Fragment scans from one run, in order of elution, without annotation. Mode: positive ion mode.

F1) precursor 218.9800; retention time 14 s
84.0810	1
84.9598	2
134.9989	4
153.0094	2
162.9939	4
172.9781	2
182.9616	1
190.9888	20
191.9894	2
200.9730	15
201.9739	2
218.9839	100

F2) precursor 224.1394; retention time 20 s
70.0654	9
72.0810	4
84.0809	18
87.0442	17
95.0604	34
110.0601	5
138.0555	11
139.0868	5
151.1232	67
164.0705	4
178.0865	12
178.1340	76
180.0656	5
180.1497	6
206.0810	5
207.0762	4
207.1126	10
224.1419	100

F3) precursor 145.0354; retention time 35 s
84.9597	3
97.0077	9
98.0600	3
100.0218	6
100.1119	8
104.0087	3
121.9659	10
122.0192	100

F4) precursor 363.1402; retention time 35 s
59.9293	4
60.0561	11
84.0810	7
86.0350	100
278.1133	75
304.0924	31

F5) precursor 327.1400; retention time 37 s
70.0652	7
73.8956	5
84.0807	11
127.0386	12
327.1403	100

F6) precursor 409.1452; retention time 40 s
55.9749	6
166.0728	100
169.0499	9
336.9676	10
403.9622	8

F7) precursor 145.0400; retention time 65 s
84.9599	11
97.0075	7
122.0192	100

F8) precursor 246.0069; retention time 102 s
56.9652	8
77.9630	6
86.0966	15
114.8612	6
206.0127	14
210.0440	14
220.0285	48
236.0230	38
238.0390	100

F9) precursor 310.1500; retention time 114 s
54.8307	5
88.9163	5
146.0270	74
310.1469	100

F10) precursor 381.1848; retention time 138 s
51.9751	2
100.0214	5
158.0270	9
199.0533	10
217.0652	26
250.1273	2
294.2251	2
381.1846	100

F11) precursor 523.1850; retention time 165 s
178.9843	3
221.0486	5
237.0795	3
239.0591	59
257.0698	15
281.0691	23
299.0799	100
355.1704	3
523.1827	6

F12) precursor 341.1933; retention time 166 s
84.0810	11
164.9495	6
341.1941	100

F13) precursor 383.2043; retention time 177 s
56.8982	2
70.0658	3
78.0672	3
256.9575	3
373.9529	3
383.2042	100

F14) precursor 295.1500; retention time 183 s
70.0525	7
84.0808	17
130.0860	12
277.1411	7
295.1512	100

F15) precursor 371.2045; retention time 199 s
86.0634	5
371.2050	100

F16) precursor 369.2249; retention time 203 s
82.0743	2
84.0808	3
91.9104	3
369.2249	100

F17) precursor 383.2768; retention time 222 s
291.0766	5
301.1544	11
383.2786	100

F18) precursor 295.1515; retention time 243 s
67.0547	10
79.0542	7
93.0699	9
95.0854	10
224.9258	7
267.2069	8
277.2170	14
295.1513	100

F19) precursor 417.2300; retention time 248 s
91.9119	90
160.1046	74
181.0489	100
234.9608	78

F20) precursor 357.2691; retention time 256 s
81.0701	9
93.0699	7
95.0855	8
105.0700	10
107.0856	9
119.0856	7
133.1013	7
134.1045	7
145.1013	8
146.1045	9
159.1174	6
160.1201	9
186.1359	6
200.1517	6
214.1674	12
228.1826	7
242.1988	7
357.2701	100

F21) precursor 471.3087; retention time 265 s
81.0701	7
95.0855	12
107.0857	18
109.1012	18
119.0856	12
121.1015	8
135.1164	8
145.1013	24
147.1173	9
157.1017	7
159.1171	25
163.1485	8
173.1327	21
175.1483	11
185.1324	9
199.1480	8
219.1380	8
471.3074	100

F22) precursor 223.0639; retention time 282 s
67.9719	19
149.1320	26
159.1174	31
223.0639	100

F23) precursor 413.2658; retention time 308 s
53.9080	5
59.9900	5
81.0701	7
95.0852	7
159.1160	8
161.1337	10
182.0858	6
190.0358	7
191.0095	6
240.8685	7
242.9622	6
312.9949	7
395.2947	11
413.2632	100

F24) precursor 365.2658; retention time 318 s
65.9702	3
68.9895	3
107.0858	5
109.0764	4
304.7730	5
365.2672	100

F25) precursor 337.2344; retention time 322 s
88.9378	2
91.9077	2
91.9132	2
119.0854	2
147.9422	2
168.0882	2
177.1606	2
209.1331	3
297.9971	2
319.2435	3
337.2350	100

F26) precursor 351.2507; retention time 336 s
107.0857	6
134.8564	4
229.0749	23
247.0845	6
324.2526	6
351.2507	100

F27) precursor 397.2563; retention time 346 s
95.0857	10
95.0932	5
107.0858	8
133.1016	7
145.1014	12
197.1031	5
264.1878	5
360.1706	5
379.3074	6
397.2562	100

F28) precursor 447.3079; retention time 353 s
81.0701	7
91.9115	7
137.0001	10
155.0106	11
311.2581	7
447.3077	100

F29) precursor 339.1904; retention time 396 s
69.0703	9
81.0701	13
83.9647	6
88.9355	6
95.0854	10
97.1010	8
132.0632	7
339.1915	100

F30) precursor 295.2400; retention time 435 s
69.9781	4
81.0702	11
90.9766	9
95.0858	9
105.0699	6
121.1011	7
133.1542	5
136.1564	5
159.1166	6
171.1161	8
179.8527	5
211.1464	6
225.1640	11
250.8161	5
253.1941	7
295.2419	100

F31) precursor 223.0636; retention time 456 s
50.2128	18
50.8658	19
51.7336	17
63.5522	24
68.1118	20
86.6404	22
91.9129	28
98.0329	21
223.0631	100

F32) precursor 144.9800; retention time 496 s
62.9295	21
103.9555	13
121.9661	100
144.9821	3

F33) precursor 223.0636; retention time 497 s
91.9218	12
128.1687	13
134.0108	16
161.1989	13
182.7845	13
223.0638	100

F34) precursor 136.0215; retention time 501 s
57.0520	2
63.8945	2
67.0545	2
79.0544	4
93.0699	5
94.8996	5
95.0607	3
107.0856	5
109.0762	3
136.0216	100

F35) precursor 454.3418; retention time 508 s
172.0499	14
305.2810	10
322.2726	3
368.8613	2
454.3422	100

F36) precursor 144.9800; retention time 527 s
62.9295	19
103.9556	14
121.9662	100
144.9821	4

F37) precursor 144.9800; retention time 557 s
62.9295	19
103.9555	14
121.9662	100
144.9820	4

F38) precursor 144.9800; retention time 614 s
62.9295	16
103.9555	10
120.9651	4
121.9662	100

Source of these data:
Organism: Mus musculus
Acquired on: Q Exactive
Preparation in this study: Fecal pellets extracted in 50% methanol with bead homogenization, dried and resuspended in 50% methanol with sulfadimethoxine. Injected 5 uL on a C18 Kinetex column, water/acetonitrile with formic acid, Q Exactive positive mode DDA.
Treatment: vehicle (borate-buffered saline)
Social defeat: SHC
Latitude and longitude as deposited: 40.10 N, 107.25 W
Material: feces
Method: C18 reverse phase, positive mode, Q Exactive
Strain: C57BL/6N
Time: day -1
Setting: normal light:dark cycle
Dataset: ONR Primary - Stool
Keywords: GNPS, stool, sleep, metabolomics
Accession: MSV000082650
